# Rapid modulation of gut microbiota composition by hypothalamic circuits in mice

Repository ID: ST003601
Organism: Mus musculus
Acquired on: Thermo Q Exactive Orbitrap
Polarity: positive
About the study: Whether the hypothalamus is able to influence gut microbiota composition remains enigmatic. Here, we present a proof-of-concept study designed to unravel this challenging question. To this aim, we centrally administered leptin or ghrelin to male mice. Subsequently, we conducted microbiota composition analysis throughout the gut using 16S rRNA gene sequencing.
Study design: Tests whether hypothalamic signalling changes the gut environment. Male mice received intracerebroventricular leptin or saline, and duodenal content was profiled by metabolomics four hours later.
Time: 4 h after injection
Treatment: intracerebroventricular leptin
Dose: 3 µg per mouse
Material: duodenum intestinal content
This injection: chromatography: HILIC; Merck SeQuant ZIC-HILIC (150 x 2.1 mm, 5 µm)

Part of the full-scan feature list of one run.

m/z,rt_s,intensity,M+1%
252.0776,706,5.9e5,-
105.0466,706,4.8e5,-
90.9735,706,2.7e5,-
114.0616,706,1.8e5,-
90.9996,706,1.3e5,-
91.0612,706,7.0e4,-
100.0756,709,1.2e6,-
74.0965,709,1.1e6,-
169.0582,709,5.8e5,-
171.0764,709,2.4e5,-
325.0426,709,1.5e5,-
62.0603,712,1.7e6,-
435.2713,712,1.9e5,-
76.0567,712,1.7e5,-
469.2557,712,1.4e5,-
84.0444,712,1.4e5,-
81.0422,712,9.9e4,-
502.4977,712,5.9e4,-
106.9506,712,5.7e4,-
178.1225,712,5.5e4,-
118.0900,712,5.3e4,-
81.0337,712,4.4e4,-
79.0431,716,1.3e6,-
374.2032,716,4.1e5,-
77.0364,716,3.2e5,-
114.0620,716,2.4e5,-
173.0784,716,1.5e5,-
81.0252,716,6.2e4,-
150.0138,719,9.8e5,-
191.1025,719,7.8e5,-
166.0533,719,3.9e5,-
114.0623,719,3.6e5,-
360.1874,719,3.1e5,-
300.1550,719,1.1e5,-
116.0749,719,9.7e4,-
333.1768,719,9.7e4,-
76.0355,719,9.5e4,-
84.0664,719,7.4e4,-
377.3241,719,4.9e4,-
158.0964,719,4.6e4,-
